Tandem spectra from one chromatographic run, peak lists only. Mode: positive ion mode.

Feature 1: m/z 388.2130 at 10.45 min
mass: 166.9219 216.0363 226.0702 229.2404 341.1980 341.2526 342.1942 386.2607
INTENSITY: 21 25 23 26 100 45 32 26

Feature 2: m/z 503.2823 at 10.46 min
mass: 117.0989 119.0901 200.1053 311.2968 328.9527 348.0583 364.2487 375.0041 383.6875 399.2405 400.2487 435.2333 437.1995 440.9429 456.9700 457.2722 458.2866 459.2788 462.1579 473.3364 475.2749 499.5520 499.9473 500.2640 501.2289 501.3175 501.3493 503.2840
INTENSITY: 5 2 2 3 2 2 2 3 2 5 2 3 3 3 5 18 6 2 3 3 3 2 3 2 2 8 7 100

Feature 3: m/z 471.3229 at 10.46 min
mass: 106.9654 165.0882 184.1784 223.9406 223.9698 226.7650 269.0572 315.1656 349.1887 379.3161 385.2020 397.2995 412.3780 451.3035 451.3557 466.4959 467.3275 468.3593 468.4173 469.1599 469.1968 469.2350 469.3345 469.4143 471.3300
INTENSITY: 4 4 4 3 4 3 3 4 4 4 3 3 5 4 6 4 7 3 4 3 3 4 4 3 100

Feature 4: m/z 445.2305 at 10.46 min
mass: 197.0334 216.9209 268.9106 282.9770 341.1902 345.2694 370.2417 387.1965 399.2304 399.3339 400.2337 404.9842 443.2821 443.3381
INTENSITY: 23 33 23 15 48 20 21 14 62 17 34 25 63 100

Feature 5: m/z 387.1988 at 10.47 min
mass: 90.9744 137.9675 149.9695 218.9156 283.1479 287.1433 304.9815 309.1314 338.9034 339.2501 341.1914 342.2071 344.9898 371.2043 372.2253 385.2598 387.1996
INTENSITY: 4 4 2 3 3 2 2 3 2 4 15 2 2 2 2 32 100

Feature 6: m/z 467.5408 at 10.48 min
mass: 81.0684 123.1145 124.0473 137.1321 198.1867 222.2305 239.1443 242.2877 269.1500 270.9283 301.2098 325.0794 332.2817 388.1327 400.9985 423.3770 451.3462 456.4714 465.2133 465.2551 467.5424
INTENSITY: 14 13 18 18 14 11 37 13 16 11 14 23 29 14 12 15 11 25 19 26 100

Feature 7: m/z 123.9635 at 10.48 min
mass: 122.9746 123.0744 123.0907 123.9654 124.0860
INTENSITY: 4 5 10 13 100

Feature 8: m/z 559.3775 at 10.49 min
mass: 118.0870 515.2546 515.3113 539.3572 557.3942 557.8199 559.3833
INTENSITY: 6 6 7 6 14 7 100

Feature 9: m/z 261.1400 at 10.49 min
mass: 90.9749 163.0788 246.1607
INTENSITY: 100 31 25

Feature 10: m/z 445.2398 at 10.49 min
mass: 160.9758 205.1105 254.9852 277.0428 311.1797 327.1341 341.1827 399.2390 400.1893 400.2205 400.9986 426.9766 427.3565 443.2621 443.2991 443.3412 445.2443
INTENSITY: 3 4 2 3 4 3 2 5 3 4 3 4 3 4 24 8 100

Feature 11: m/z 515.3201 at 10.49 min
mass: 133.0849 137.0529 190.9053 211.7942 221.1364 274.2883 346.2466 369.2271 429.2614 429.3130 433.0105 469.2857 469.3402 474.7847 487.3194 512.0662 512.4642 512.9455 513.2447 513.3478
INTENSITY: 30 37 38 28 45 29 42 24 22 30 43 26 33 22 25 22 26 30 50 100

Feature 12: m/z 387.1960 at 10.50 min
mass: 77.0888 109.0648 133.0838 137.0945 149.1308 174.1322 269.1259 331.0058 341.1988 369.2084 371.2257 376.2427 385.2599 385.2949 387.1963
INTENSITY: 3 5 4 6 4 3 3 3 15 4 5 6 40 12 100

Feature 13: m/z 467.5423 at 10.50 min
mass: 203.1117 233.9627 239.1232 244.0437 285.2192 290.1471 320.6756 353.9727 354.1032 382.9613 405.2790 419.2246 421.3534 426.4142 464.2325 464.5195 465.2950 465.3510 467.5359
INTENSITY: 9 11 16 13 9 16 17 15 13 16 18 13 13 13 11 10 10 11 100

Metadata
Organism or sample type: Homo sapiens
Acquired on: maXis impact HD
Study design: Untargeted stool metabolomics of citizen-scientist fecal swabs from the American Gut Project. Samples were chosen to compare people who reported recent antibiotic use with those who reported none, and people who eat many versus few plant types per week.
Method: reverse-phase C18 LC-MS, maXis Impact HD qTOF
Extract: 90% ethanol-water
Material: stool (fecal swab)
Study: American Gut Phase 1 - Metabolomics
MassIVE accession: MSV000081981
